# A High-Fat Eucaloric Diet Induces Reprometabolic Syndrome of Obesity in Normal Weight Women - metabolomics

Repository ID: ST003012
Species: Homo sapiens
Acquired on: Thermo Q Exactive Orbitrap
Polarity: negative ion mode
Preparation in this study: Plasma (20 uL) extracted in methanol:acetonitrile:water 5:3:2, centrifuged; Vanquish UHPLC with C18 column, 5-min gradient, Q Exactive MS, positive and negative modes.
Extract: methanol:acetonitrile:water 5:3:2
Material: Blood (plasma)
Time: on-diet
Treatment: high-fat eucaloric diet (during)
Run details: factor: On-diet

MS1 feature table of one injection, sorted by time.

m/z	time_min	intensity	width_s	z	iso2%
112.986	1.94	6.2e4	5	-	-
205.107	1.94	4.8e4	2	-	-
664.383	1.94	4.3e4	8	-	-
367.216	1.94	8.7e4	2	-	-
303.200	1.94	7.4e4	2	-	-
650.367	1.94	5.5e4	7	-	-
867.554	1.94	4.8e4	3	-	-
101.932	1.94	4.2e4	7	-	-
297.120	1.95	4.2e5	5	-	-
556.326	1.95	4.0e5	6	-	-
786.530	1.95	2.9e5	8	1	-
407.208	1.95	2.7e5	2	-	-
608.319	1.95	2.3e5	8	1	-
622.335	1.95	1.8e5	8	1	-
201.149	1.95	1.4e5	5	-	-
760.514	1.95	8.8e4	6	-	-
588.331	1.95	8.0e4	6	-	-
331.192	1.95	7.2e4	2	-	-
287.150	1.95	6.5e4	3	-	-
761.582	1.95	6.2e4	7	-	-
111.044	1.95	4.9e4	4	-	-
286.087	1.95	4.8e4	4	-	-
251.113	1.95	4.5e4	4	-	-
165.091	1.96	2.9e5	5	-	-
810.530	1.96	2.5e5	8	1	-
162.099	1.96	2.1e5	6	-	-
337.206	1.96	1.7e5	2	-	-
480.310	1.96	1.6e5	5	1	-
307.195	1.96	1.4e5	2	-	-
636.351	1.96	1.3e5	8	1	-
602.348	1.96	8.7e4	4	-	-
183.102	1.96	8.5e4	7	-	-
238.097	1.96	8.2e4	3	-	-
299.260	1.96	8.2e4	10	-	-
500.279	1.96	7.7e4	12	-	-
203.046	1.96	7.3e4	2	-	-
530.302	1.96	6.4e4	5	-	-
291.164	1.96	5.7e4	6	-	-
886.553	1.96	5.6e4	9	-	-
747.567	1.96	5.1e4	8	-	-
311.187	1.96	5.0e4	1	-	-
329.198	1.96	4.9e4	4	-	-
253.145	1.96	4.8e4	3	-	-
114.055	1.96	4.6e4	5	-	-
163.079	1.96	4.5e4	4	-	-
102.018	1.96	4.3e4	10	-	-
284.195	1.96	4.1e4	6	-	-
476.279	1.96	4.1e5	3	1	-
834.530	1.96	3.5e5	8	1	18
150.001	1.96	3.0e5	2	-	-
583.382	1.96	2.2e5	14	1	-
208.105	1.96	2.0e5	6	1	-
199.133	1.96	1.8e5	4	-	-
375.258	1.96	6.2e4	20	-	-
81.044	1.96	5.9e4	2	-	-
131.070	1.96	5.6e4	27	-	-
284.104	1.96	5.6e4	2	-	-
225.113	1.96	5.5e4	7	-	-
143.020	1.96	5.3e4	12	-	-
80.024	1.96	4.7e4	2	-	-
187.097	1.96	4.7e4	10	-	-
838.561	1.96	4.6e4	4	-	-
762.530	1.96	4.5e4	3	-	-
136.990	1.96	4.3e4	5	-	-
315.099	1.96	4.2e4	2	-	-
155.045	1.96	3.6e4	4	-	-
381.232	1.97	9.4e4	2	-	-
125.023	1.97	5.4e4	13	-	-
361.166	1.97	5.2e4	1	-	-
371.084	1.97	5.1e4	5	-	-
295.086	1.97	5.0e4	6	-	-
189.030	1.97	4.8e4	1	-	-
343.071	1.97	4.7e4	6	-	-
116.079	1.97	3.8e4	8	-	-
580.328	1.97	9.3e4	5	-	-
433.263	1.97	9.0e4	9	-	-
750.531	1.97	8.0e4	14	-	-
373.242	1.97	6.8e4	8	-	-
353.217	1.97	6.2e4	4	-	-
666.400	1.97	4.8e4	13	-	-
311.014	1.97	4.1e4	3	-	-
257.176	1.98	1.9e5	5	-	-
277.145	1.98	9.1e4	3	-	-
321.211	1.98	7.8e4	3	-	-
351.221	1.98	4.5e4	2	-	-
152.034	1.98	1.2e5	3	-	-
235.101	1.98	5.0e4	8	-	-
538.351	1.98	4.4e4	6	-	-
524.148	1.98	3.6e4	4	-	-
357.087	1.99	5.3e4	5	-	-
524.336	1.99	3.7e4	3	-	-
473.283	2.00	1.5e5	3	-	-
885.551	2.00	1.0e5	12	-	-
632.319	2.00	8.5e4	5	-	-
604.363	2.00	8.4e4	5	-	-
590.347	2.00	6.8e4	7	-	-
646.335	2.00	6.6e4	4	-	-
419.230	2.00	6.2e4	6	-	-
504.310	2.00	4.9e4	3	-	-
281.176	2.00	4.7e4	6	-	-
431.247	2.00	4.4e4	9	-	-
197.118	2.00	4.2e4	4	-	-
501.111	2.00	3.9e4	2	-	-
778.560	2.00	2.7e5	20	-	-
826.561	2.00	1.2e5	19	1	-
764.546	2.00	1.2e5	24	-	-
290.198	2.00	5.4e4	2	-	-
599.321	2.00	4.9e4	4	-	-
199.170	2.01	1.6e5	9	-	-
270.208	2.01	1.5e5	3	-	-
223.020	2.01	7.6e4	11	-	-
268.192	2.01	4.8e4	6	-	-
286.203	2.01	4.5e4	2	-	-
257.133	2.01	4.0e4	5	-	-
281.140	2.01	3.9e4	4	-	-
803.565	2.01	1.4e5	19	-	-
343.213	2.01	1.2e5	3	-	-
211.127	2.01	1.2e5	9	-	-
419.248	2.01	9.7e4	11	-	-
638.369	2.01	7.1e4	10	-	-
417.232	2.01	5.9e4	9	-	-
528.274	2.01	5.7e4	3	-	-
652.384	2.01	5.4e4	9	-	-
272.187	2.01	4.7e4	1	-	-
932.564	2.01	4.3e4	8	-	-
497.129	2.01	4.0e4	3	-	-
305.180	2.02	5.0e4	8	-	-
680.415	2.02	3.7e4	6	-	-
505.106	2.02	4.7e4	6	-	-
195.102	2.02	4.3e4	3	-	-
198.931	2.02	3.8e4	6	-	-
209.118	2.03	2.0e5	13	-	-
125.096	2.03	6.3e4	3	-	-
313.121	2.03	5.4e4	2	-	-
315.058	2.03	5.2e4	2	-	-
331.192	2.03	4.4e4	3	-	-
111.044	2.03	3.8e4	4	-	-
215.165	2.04	2.3e5	11	1	-
297.047	2.04	2.1e5	3	-	-
478.294	2.04	2.9e5	5	1	-
153.091	2.04	2.1e5	4	-	-
507.158	2.04	7.2e4	6	-	-
521.119	2.04	7.0e4	7	-	-
248.961	2.04	6.9e4	11	-	-
337.239	2.04	3.8e4	2	-	-
229.144	2.04	3.7e4	3	-	-
215.051	2.05	1.6e5	2	-	-
269.176	2.05	9.3e4	11	-	-
262.976	2.05	5.2e4	12	-	-
389.238	2.05	3.7e4	4	-	-
295.228	2.05	3.7e4	2	-	-
777.548	2.05	2.2e5	19	-	-
191.107	2.05	9.4e4	10	-	-
626.347	2.05	7.3e4	6	-	-
445.192	2.05	5.9e4	5	-	-
319.195	2.05	5.7e4	6	-	-
359.119	2.05	5.1e4	6	-	-
256.846	2.05	3.6e4	3	-	-
311.014	2.05	3.5e4	5	-	-
503.109	2.06	2.5e5	8	1	-
116.024	2.06	2.1e5	2	-	-
311.118	2.06	1.5e5	6	-	-
210.078	2.06	8.3e4	2	-	-
184.062	2.06	7.1e4	2	-	-
291.160	2.06	7.0e4	3	-	-
191.093	2.06	6.8e4	3	-	-
552.331	2.06	6.6e4	6	-	-
183.067	2.06	6.6e4	2	-	-
112.050	2.06	6.2e4	2	-	-
360.266	2.06	5.1e4	6	-	-
138.030	2.06	4.6e4	2	-	-
487.197	2.06	4.0e4	3	-	-
286.087	2.06	3.7e4	3	-	-
821.611	2.06	3.4e4	3	-	-
299.187	2.06	7.4e4	5	-	-
285.066	2.07	2.0e5	2	-	-
225.025	2.07	1.6e5	2	-	-
91.021	2.07	1.0e5	2	-	-
353.209	2.07	4.0e4	2	-	-
566.347	2.08	2.6e5	8	-	-
224.027	2.08	2.1e5	3	-	-
286.203	2.08	1.7e5	2	-	-
226.181	2.08	6.5e4	2	-	-
448.167	2.08	5.6e4	5	-	-
892.601	2.08	5.0e4	3	-	-
271.192	2.08	1.8e5	2	-	-
431.176	2.08	1.4e5	3	-	-
469.193	2.08	1.0e5	11	-	-
365.183	2.08	9.8e4	9	-	-
155.107	2.08	9.3e4	7	-	-
295.192	2.08	8.5e4	4	-	-
805.580	2.08	8.0e4	24	-	-
422.257	2.08	5.2e4	4	-	-
470.188	2.08	4.5e4	3	-	-
300.102	2.08	4.2e4	2	-	-
295.228	2.08	4.1e4	4	-	-
272.187	2.08	4.0e4	1	-	-
277.145	2.09	1.2e5	4	-	-
580.363	2.09	3.0e5	11	1	-
164.950	2.09	6.8e4	2	-	-
102.018	2.09	3.1e4	2	-	-
371.139	2.10	3.4e5	7	1	-
282.208	2.10	3.1e5	5	1	-
283.192	2.10	2.7e5	7	1	-
359.263	2.10	2.0e5	7	-	-
167.107	2.10	1.9e5	3	-	-
567.351	2.10	8.0e4	10	-	-
371.226	2.10	5.9e4	15	-	-
191.093	2.10	5.2e4	1	-	-
524.279	2.10	5.0e4	7	-	-
389.256	2.10	4.5e4	3	-	-
171.019	2.10	3.6e4	4	-	-
169.061	2.10	5.4e4	13	-	-
193.123	2.12	2.7e5	3	-	-
367.198	2.12	7.2e4	7	-	-
219.102	2.12	6.6e4	2	-	-
225.186	2.12	5.2e4	3	-	-
168.989	2.12	4.7e4	11	-	-
277.185	2.12	3.9e4	7	-	-
420.287	2.12	1.1e5	9	-	-
205.123	2.12	8.2e4	3	-	-
841.580	2.12	7.1e4	15	-	-
448.174	2.13	8.3e4	3	-	-
435.279	2.13	8.1e4	18	-	-
404.256	2.13	6.9e4	11	-	-
497.168	2.13	6.0e4	12	-	-
385.180	2.13	5.9e4	2	-	-
347.226	2.13	5.4e4	7	-	-
309.208	2.13	3.2e5	4	-	-
425.131	2.13	1.0e5	15	-	-
211.134	2.14	3.0e5	2	-	-
804.576	2.14	1.6e5	24	-	-
411.385	2.14	7.7e4	5	-	-
371.067	2.14	6.9e4	2	-	-
353.184	2.14	6.5e4	7	-	-
112.050	2.14	6.2e4	3	-	-
112.986	2.14	5.5e4	6	-	-
375.269	2.14	3.9e4	3	-	-
417.268	2.14	3.3e5	11	1	-
283.109	2.14	7.8e4	3	-	-
853.575	2.14	6.0e4	13	-	-
351.181	2.14	4.8e4	3	-	-
459.203	2.15	4.1e5	4	-	-
468.191	2.15	3.4e5	11	-	-
419.152	2.15	2.9e5	14	-	-
229.181	2.15	2.8e5	7	-	-
876.577	2.15	2.0e5	23	1	23
421.263	2.15	1.1e5	14	-	-
213.186	2.15	9.3e4	6	-	-
467.252	2.15	9.2e4	31	-	-
239.126	2.15	8.5e4	3	-	-
310.211	2.15	7.4e4	3	-	-
717.528	2.15	6.8e4	11	-	-
327.218	2.15	6.8e4	12	-	-
467.208	2.15	6.0e4	10	-	-
329.234	2.15	5.2e4	8	-	-
233.155	2.15	4.6e4	8	-	-
816.577	2.16	3.5e5	20	1	-
866.585	2.16	3.1e5	20	-	-
802.561	2.16	2.5e5	19	-	-
852.569	2.16	2.2e5	18	-	-
891.596	2.16	1.7e5	18	-	-
371.244	2.16	8.0e4	4	-	-
842.591	2.16	7.6e4	18	-	-
806.592	2.16	6.9e4	23	-	-
830.593	2.16	6.1e4	18	-	-
94.509	2.16	5.0e4	18	-	-
403.253	2.17	3.3e5	10	-	-
285.207	2.17	3.1e5	3	1	-
241.181	2.17	2.6e5	8	-	-
413.166	2.17	1.8e5	14	-	-
433.152	2.17	1.8e5	7	-	-
431.177	2.17	1.7e5	3	-	-
840.577	2.17	1.4e5	26	-	-
225.110	2.17	1.4e5	3	-	-
357.247	2.17	1.4e5	13	-	-
491.144	2.17	1.3e5	6	-	-
421.149	2.17	1.2e5	15	-	-
297.207	2.17	1.2e5	4	-	-
505.160	2.17	1.2e5	8	-	-
460.206	2.17	1.1e5	4	-	-
487.419	2.17	1.0e5	2	-	-
368.163	2.17	9.7e4	11	-	-
481.266	2.17	9.5e4	10	-	-
463.329	2.17	9.5e4	2	-	-
407.283	2.17	9.4e4	19	-	-
197.097	2.17	9.4e4	1	-	-
339.236	2.17	9.2e4	15	-	-
116.931	2.17	8.4e4	8	-	-
420.153	2.17	7.6e4	11	-	-
918.548	2.17	6.6e4	16	-	-
828.575	2.17	6.1e4	16	-	-
319.177	2.17	5.9e4	8	-	-
351.225	2.17	5.6e4	8	-	-
451.292	2.17	5.2e4	4	-	-
219.139	2.17	4.8e4	2	-	-
127.039	2.17	4.5e4	2	-	-
91.020	2.18	1.8e5	1	-	-
121.059	2.18	7.3e4	3	-	-
131.043	2.18	5.1e4	3	-	-
225.149	2.18	9.0e4	4	-	-
448.168	2.18	5.5e4	4	-	-
91.021	2.19	3.7e5	2	-	-
253.181	2.19	1.4e5	2	-	-
867.591	2.19	7.8e4	16	-	-
340.204	2.19	4.8e4	3	-	-
297.047	2.19	2.0e5	2	-	-
359.084	2.19	1.4e5	2	-	-
445.369	2.19	9.5e4	9	-	-
195.138	2.20	2.6e5	3	-	-
490.149	2.20	2.2e5	9	-	-
504.164	2.20	2.2e5	8	-	-
223.134	2.20	1.4e5	2	-	-
257.212	2.20	9.2e4	4	-	-
96.066	2.20	7.9e4	12	-	-
728.553	2.20	6.4e4	15	-	-
501.112	2.20	5.4e4	2	-	-
755.427	2.20	4.7e4	3	-	-
765.550	2.21	5.7e4	17	-	-
343.268	2.21	7.8e4	17	-	-
323.223	2.21	7.6e4	4	-	-
389.258	2.21	5.3e4	3	-	-
257.176	2.22	3.6e5	2	-	-
315.254	2.22	1.7e5	3	-	-
701.533	2.22	8.9e4	6	-	-
177.041	2.22	6.8e4	3	-	-
378.293	2.22	6.7e4	9	-	-
653.359	2.22	6.6e4	5	-	-
223.028	2.22	6.4e4	2	-	-
853.574	2.22	5.4e4	7	-	-
647.206	2.22	5.4e4	2	-	-
239.165	2.22	5.2e4	2	-	-
453.322	2.22	1.6e5	3	-	-
299.223	2.22	9.0e4	4	-	-
199.081	2.23	6.4e4	4	-	-
437.292	2.23	6.0e4	2	-	-
239.126	2.24	2.5e5	2	-	-
501.435	2.24	2.5e5	2	1	-
477.344	2.24	2.2e5	2	-	-
253.142	2.24	1.0e5	2	-	-
481.354	2.24	6.3e4	3	-	-
255.197	2.24	1.7e5	10	-	-
579.412	2.24	1.2e5	2	-	-
135.038	2.24	7.3e4	12	-	-
237.150	2.25	3.3e5	2	-	-
307.203	2.25	4.6e4	4	-	-
522.391	2.25	4.2e4	3	-	-
295.228	2.26	1.9e5	3	-	-
844.608	2.26	7.9e4	16	-	-
271.228	2.26	3.9e5	3	-	-
368.218	2.26	8.3e4	14	-	-
253.181	2.26	7.1e4	2	-	-
244.200	2.26	5.4e4	3	-	-
611.405	2.27	1.8e5	4	1	-
213.078	2.27	6.7e4	3	-	-
124.058	2.27	5.3e4	3	-	-
405.305	2.28	3.3e5	14	1	-
243.197	2.28	2.8e5	7	-	-
449.295	2.28	2.3e5	8	1	-
341.174	2.28	2.1e5	11	-	-
521.259	2.28	1.6e5	26	-	-
431.318	2.28	1.5e5	3	-	-
587.239	2.28	1.1e5	13	-	-
549.290	2.28	8.9e4	19	-	-
421.300	2.28	8.8e4	22	-	-
102.955	2.28	8.7e4	43	-	-
535.409	2.28	7.7e4	11	-	-
474.389	2.28	7.6e4	6	-	-
785.671	2.28	6.4e4	3	-	-
795.576	2.28	6.1e4	7	-	-
162.030	2.28	5.5e4	6	-	-
545.264	2.28	1.2e5	26	-	-
892.600	2.28	8.8e4	11	-	-
343.171	2.28	8.4e4	11	-	-
545.210	2.28	7.5e4	2	-	-
439.256	2.28	6.1e4	11	-	-
194.988	2.28	6.0e4	2	-	-
267.197	2.28	5.8e4	7	-	-
653.359	2.28	5.6e4	2	-	-
233.155	2.29	3.2e5	2	-	-
745.559	2.29	6.5e4	14	-	-
313.239	2.30	4.0e5	4	1	-
429.302	2.30	1.0e5	1	-	-
337.239	2.30	7.5e4	4	-	-
536.381	2.30	7.0e4	4	-	-
197.154	2.30	4.4e5	3	-	-
166.040	2.30	3.9e5	2	-	-
387.098	2.30	1.9e5	1	-	-
149.008	2.30	1.8e5	2	-	-
433.103	2.30	1.5e5	1	-	-
325.239	2.30	8.9e4	5	-	-
145.059	2.32	8.6e4	5	-	-
201.097	2.32	7.5e4	9	-	-
72.992	2.32	6.6e4	20	-	-
168.077	2.32	6.3e4	8	-	-
103.039	2.32	5.8e4	10	-	-
298.247	2.32	1.0e5	4	-	-
280.132	2.32	9.5e4	6	-	-
151.070	2.32	8.0e4	12	-	-
282.111	2.32	6.8e4	6	-	-
